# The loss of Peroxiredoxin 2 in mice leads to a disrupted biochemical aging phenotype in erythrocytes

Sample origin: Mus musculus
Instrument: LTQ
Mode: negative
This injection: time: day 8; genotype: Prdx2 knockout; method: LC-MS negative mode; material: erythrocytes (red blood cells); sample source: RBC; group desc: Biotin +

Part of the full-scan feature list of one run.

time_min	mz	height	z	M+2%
5.38	386.8	5.2e4	1	14
5.38	293.3	3.2e4	-	-
5.38	568.2	2.1e4	-	-
5.38	323.3	1.3e4	-	-
5.39	544.2	4.8e4	1	-
5.39	398.6	1.9e4	-	-
5.40	453.4	1.6e4	1	-
5.40	354.9	1.3e4	-	-
5.40	305.3	5.6e4	-	-
5.40	366.9	4.5e4	1	17
5.40	271.3	2.9e4	1	-
5.40	259.1	2.4e4	-	-
5.40	105.9	2.1e4	-	-
5.40	429.3	1.9e4	-	-
5.40	489.3	1.6e4	-	-
5.41	270.4	5.9e4	-	-
5.41	764.5	2.0e4	-	-
5.41	399.1	1.5e4	-	-
5.42	455.3	1.5e4	-	-
5.42	241.3	7.3e5	1	3
5.42	481.3	5.7e5	1	8
5.42	327.2	1.3e5	1	-
5.42	343.3	4.6e4	1	-
5.42	599.2	2.5e4	1	-
5.42	601.3	1.8e4	-	-
5.42	513.2	1.7e4	-	-
5.42	499.3	1.3e4	1	-
5.43	303.3	1.2e6	1	-
5.43	394.3	3.9e4	-	-
5.43	401.1	1.8e4	-	-
5.43	400.3	1.7e4	-	-
5.43	349.3	1.7e4	1	-
5.43	342.6	1.3e4	-	-
5.43	279.3	6.2e5	1	-
5.43	339.3	9.7e4	1	17
5.43	400.8	3.2e4	1	-
5.43	315.2	2.1e4	-	-
5.43	396.3	1.5e4	-	-
5.44	330.7	5.9e4	-	-
5.45	858.4	1.4e4	-	-
5.45	252.5	1.5e4	-	-
5.46	267.3	8.8e4	1	-
5.46	329.3	5.8e4	-	-
5.46	289.0	3.2e4	1	-
5.46	380.7	2.7e4	-	-
5.46	291.2	1.6e4	-	-
5.46	378.3	1.5e4	-	-
5.46	664.7	1.2e4	-	-
5.47	346.4	6.6e4	-	-
5.47	834.6	1.4e4	1	-
5.47	286.5	8.9e5	1	2
5.47	285.6	2.2e5	-	-
5.47	489.3	1.8e5	1	14
5.47	221.2	4.7e4	1	-
5.47	284.5	4.5e4	-	-
5.48	305.3	6.7e4	1	-
5.48	229.3	3.6e4	-	-
5.48	810.4	2.2e4	-	-
5.48	542.1	1.5e4	-	-
5.48	255.3	7.8e6	1	2
5.48	510.9	3.3e5	1	5
5.48	808.3	1.0e5	-	-
5.48	381.4	2.8e4	1	25
5.48	402.4	1.5e4	-	-
5.48	357.3	1.3e4	-	-
5.49	473.4	1.9e6	1	5
5.49	534.5	1.8e5	1	7
5.49	533.5	3.0e4	-	-
5.49	726.7	2.7e4	-	-
5.49	330.2	1.9e4	-	-
5.49	860.4	1.4e4	-	-
5.49	468.5	1.4e4	-	-
5.50	417.3	1.5e4	-	-
5.51	232.2	8.5e4	1	10
5.51	439.3	2.8e4	1	-
5.51	423.3	1.6e4	-	-
5.51	718.5	1.4e4	-	-
5.51	809.3	5.0e4	-	-
5.51	243.3	1.7e4	-	-
5.52	281.3	1.4e6	1	-
5.52	404.4	2.6e4	-	-
5.52	559.5	2.2e4	-	-
5.52	326.7	1.5e4	-	-
5.52	351.3	1.9e5	1	-
5.52	297.4	4.0e4	-	-
5.52	759.5	3.5e4	1	-
5.52	380.4	1.5e4	-	-
5.52	517.5	1.5e4	-	-
5.53	269.3	3.1e5	1	-
5.53	359.2	2.6e4	1	-
5.54	331.3	1.6e5	1	-
5.54	246.2	3.4e4	1	-
5.54	299.3	1.8e4	-	-
5.54	859.6	1.4e4	-	-
5.54	302.5	4.3e5	1	2
5.54	301.5	1.0e5	-	-
5.54	395.5	3.3e4	-	-
5.54	347.4	2.0e4	-	-
5.54	396.5	1.9e4	1	-
5.54	300.4	1.5e4	-	-
5.54	459.3	1.2e4	-	-
5.54	134.3	1.2e4	-	-
5.55	106.8	9.3e4	-	-
5.55	248.2	3.1e5	1	3
5.55	445.4	1.2e5	1	16
5.55	329.5	1.4e4	-	-
5.55	373.2	1.3e4	-	-
5.55	666.2	1.3e4	-	-
5.56	405.4	1.6e4	-	-
5.57	620.6	2.2e4	-	-
5.57	307.3	1.7e4	1	-
5.57	372.4	1.3e4	-	-
5.57	205.2	5.3e5	1	2
5.57	524.2	3.5e4	1	13
5.57	339.3	2.5e4	1	-
5.58	345.3	2.1e5	-	-
5.58	500.3	6.9e4	1	-
5.58	794.1	4.4e4	1	18
5.58	648.6	1.6e4	-	-
5.58	295.3	1.3e4	-	-
5.59	172.4	2.7e4	-	-
5.59	314.5	2.3e4	-	-
5.59	820.2	1.9e4	1	-
5.60	833.8	5.8e4	-	-
5.60	832.6	4.3e4	-	-
5.60	441.5	1.3e4	-	-
5.60	311.3	3.4e4	-	-
5.60	856.1	2.6e4	-	-
5.61	113.1	3.0e4	-	-
5.61	860.4	2.2e4	-	-
5.61	382.2	1.5e4	-	-
5.61	883.8	1.4e4	-	-
5.62	532.0	3.7e4	-	-
5.62	764.3	3.5e4	-	-
5.62	402.3	3.2e4	-	-
5.62	377.8	2.3e4	-	-
5.62	790.5	2.0e4	-	-
5.62	198.1	1.3e4	-	-
5.62	318.6	2.6e7	1	2
5.62	317.8	9.0e6	-	-
5.62	637.4	6.4e6	1	7
5.62	636.4	2.6e6	-	-
5.62	635.5	1.0e6	-	-
5.62	316.7	1.0e6	-	-
5.62	364.2	3.8e5	1	5
5.62	363.5	1.7e5	-	-
5.62	315.5	7.9e4	-	-
5.62	380.0	5.5e4	-	-
5.62	379.3	4.8e4	-	-
5.62	378.4	3.9e4	-	-
5.62	362.2	2.7e4	-	-
5.62	659.0	2.1e4	-	-
5.62	367.4	1.4e4	-	-
5.62	531.3	1.4e4	-	-
5.62	271.5	1.4e4	-	-
5.62	401.3	1.3e4	-	-
5.62	785.6	1.3e4	-	-
5.62	410.4	1.3e4	-	-
5.62	443.4	1.2e4	-	-
5.63	532.2	6.2e4	-	-
5.63	416.3	4.9e4	1	-
5.63	500.3	4.9e4	1	-
5.63	415.4	2.5e4	-	-
5.63	650.2	2.2e4	1	-
5.63	723.4	2.0e4	-	-
5.63	761.6	2.0e4	-	-
5.63	431.2	1.8e4	1	-
5.63	666.5	1.4e4	-	-
5.63	117.2	1.3e4	-	-
5.64	663.9	2.2e4	-	-
5.64	229.1	2.0e4	-	-
5.64	664.6	1.8e4	-	-
5.64	155.2	1.7e4	-	-
5.64	372.5	1.5e4	-	-
5.64	418.4	1.5e4	-	-
5.64	765.1	1.4e4	-	-
5.64	722.2	1.3e4	-	-
5.64	742.7	1.2e4	-	-
5.64	601.6	4.8e4	-	-
5.65	602.2	1.7e5	1	-
5.65	106.4	5.2e4	-	-
5.65	329.0	3.7e4	1	-
5.65	807.5	3.2e4	-	-
5.65	795.2	2.2e4	-	-
5.65	600.4	1.3e4	-	-
5.66	283.3	5.4e6	1	2
5.66	566.9	2.5e5	-	-
5.66	810.3	1.6e4	-	-
5.66	367.2	1.4e4	-	-
5.66	793.7	2.3e4	-	-
5.66	560.6	1.5e4	-	-
5.67	843.1	1.5e4	-	-
5.68	372.9	1.4e4	-	-
5.68	349.3	1.4e4	1	-
5.68	834.4	6.3e4	1	-
5.68	820.1	2.0e4	-	-
5.68	441.4	1.4e4	-	-
5.69	856.0	4.7e4	1	-
5.69	446.4	4.5e4	-	-
5.69	309.4	2.1e4	-	-
5.70	496.8	5.5e4	1	6
5.70	453.3	3.5e4	1	-
5.70	514.1	2.1e4	-	-
5.70	514.7	1.8e4	1	-
5.70	469.2	1.6e4	1	30
5.70	666.7	1.2e4	1	-
5.70	842.1	2.5e4	-	-
5.70	802.9	1.3e4	1	-
5.71	859.2	1.6e4	-	-
5.72	219.2	1.6e5	1	-
5.73	627.3	1.6e4	-	-
5.73	355.3	1.6e4	1	-
5.74	334.6	2.7e4	1	-
5.74	333.4	2.3e4	-	-
5.74	478.3	2.0e4	-	-
5.74	339.3	1.9e4	-	-
5.74	807.2	1.4e4	-	-
5.74	331.3	1.2e5	-	-
5.76	834.7	3.0e4	-	-
5.76	528.4	2.6e4	1	-
5.76	621.6	1.9e4	-	-
5.76	293.2	1.7e4	-	-
5.76	836.7	1.3e4	-	-
5.76	423.3	1.9e4	-	-
5.77	245.2	3.5e4	1	10
5.77	297.4	3.4e4	-	-
5.77	786.4	2.4e4	1	-
5.77	634.7	2.0e4	-	-
5.77	792.5	1.8e4	-	-
5.78	536.5	2.2e4	-	-
5.78	329.0	1.7e4	-	-
5.79	329.3	1.6e4	-	-
5.79	445.4	1.2e5	-	-
5.79	299.3	1.9e4	-	-
5.79	506.4	1.3e4	-	-
5.80	403.4	6.8e4	-	-
5.80	791.6	1.3e4	-	-
5.81	332.4	3.4e4	-	-
5.81	807.7	3.0e4	-	-
5.81	738.5	2.1e4	-	-
5.81	106.1	3.8e4	-	-
5.81	478.3	3.6e4	1	-
5.81	135.1	1.9e4	-	-
5.82	345.3	2.3e5	-	-
5.82	620.6	3.4e4	-	-
5.82	711.0	3.3e4	1	-
5.82	666.5	1.3e4	-	-
5.82	393.0	1.3e4	-	-
5.83	233.3	1.2e4	-	-
5.83	241.3	1.4e4	-	-
5.84	227.3	2.1e4	-	-
5.84	352.6	1.3e4	-	-
5.85	788.5	1.7e4	-	-
5.85	652.7	1.7e4	-	-
5.85	810.4	1.5e5	1	19
5.85	860.1	7.2e4	-	-
5.86	106.8	9.4e4	-	-
5.86	350.6	7.1e4	1	-
5.86	347.4	2.4e4	1	-
5.86	459.4	1.8e4	-	-
5.87	349.6	2.2e4	-	-
5.87	447.4	1.9e4	-	-
5.87	835.8	1.7e4	-	-
5.87	838.4	1.3e4	-	-
5.88	405.5	1.8e4	-	-
5.90	346.4	6.8e4	-	-
5.90	874.6	4.0e4	-	-
5.91	311.4	9.3e4	1	11
5.91	759.6	3.3e4	-	-
5.91	846.2	3.2e4	-	-
5.92	404.4	2.9e4	-	-
5.92	134.2	1.3e4	-	-
5.92	789.5	3.0e4	-	-
5.92	845.6	1.4e4	-	-
5.94	861.1	3.5e4	1	-
5.94	474.1	3.1e4	1	-
5.94	760.6	2.3e4	-	-
5.94	847.2	2.2e4	-	-
5.95	859.4	3.4e4	-	-
5.96	881.0	1.7e4	1	-
5.97	837.3	1.3e4	-	-
5.98	879.9	2.2e4	-	-
5.98	647.7	1.6e4	-	-
5.98	876.6	1.5e4	-	-
5.99	406.5	2.3e4	-	-
6.00	480.3	9.2e4	1	8
6.00	124.1	5.2e4	-	-
6.00	885.5	5.1e4	1	-
6.00	541.7	3.6e4	1	11
6.00	555.5	2.0e4	-	-
6.00	859.0	1.9e4	-	-
6.00	367.4	1.8e4	-	-
6.00	151.1	1.8e4	-	-
6.00	835.8	1.7e4	-	-
6.00	649.7	1.6e4	-	-
6.00	556.2	1.6e4	-	-
6.01	569.9	2.1e4	1	-
6.01	106.1	3.2e4	-	-
6.02	282.4	1.5e4	-	-
6.03	559.5	2.5e4	-	-
6.03	766.5	1.4e4	1	-
6.03	330.7	1.3e4	-	-
6.05	836.2	2.5e4	-	-
6.06	261.3	1.2e4	-	-
6.08	718.6	1.5e4	-	-
6.08	858.0	2.0e4	-	-
6.09	762.5	1.9e4	-	-
6.10	396.8	1.8e4	-	-
6.10	352.9	1.3e4	-	-
6.11	517.5	1.7e4	-	-
6.11	859.2	1.6e4	-	-
6.11	646.6	3.0e4	-	-
6.11	761.6	1.6e4	-	-
6.12	831.7	1.4e5	-	-
6.12	717.5	2.5e4	-	-
6.13	873.6	6.3e4	-	-
6.13	185.2	3.9e4	-	-
6.13	164.1	2.6e4	-	-
6.13	166.1	2.4e4	-	-
6.13	790.6	2.1e4	-	-
6.13	186.1	4.9e4	1	-
6.13	875.6	2.8e4	-	-
6.14	173.0	7.9e4	-	-
6.14	648.6	2.7e4	-	-
6.14	805.0	1.5e4	-	-
6.15	163.2	2.3e4	-	-
6.15	242.7	1.3e4	-	-
6.16	161.1	2.1e4	-	-
6.17	832.7	1.2e5	-	-
6.18	179.1	2.0e4	-	-
6.18	791.5	1.6e4	-	-
6.19	465.4	9.3e4	1	11
6.19	526.8	2.3e4	-	-
6.20	834.4	3.7e4	1	-
6.21	818.1	5.7e4	1	-
6.21	228.4	1.4e4	-	-
6.22	184.1	3.5e4	-	-
6.23	833.7	5.6e4	1	-
6.23	165.1	6.1e4	-	-
6.25	409.4	1.5e5	1	6
6.26	764.5	4.0e4	1	-
6.26	146.1	1.3e4	-	-
6.30	159.1	3.7e4	-	-
6.30	243.1	1.3e4	-	-
6.30	145.0	1.5e5	-	-
6.30	228.9	3.3e4	-	-
6.33	106.4	2.0e4	-	-
6.33	137.1	1.4e4	-	-
6.35	183.2	2.9e4	-	-
6.36	252.5	1.7e4	-	-
6.36	199.2	1.5e4	-	-
6.36	258.9	1.3e4	1	-
6.36	213.2	7.6e5	1	-
6.36	190.3	4.3e4	-	-
6.39	122.4	3.4e4	-	-
6.40	254.4	1.9e5	-	-
6.40	253.4	5.4e4	-	-
6.40	215.2	1.4e4	-	-
6.43	158.3	5.2e4	-	-
7.02	102.3	1.5e4	-	-
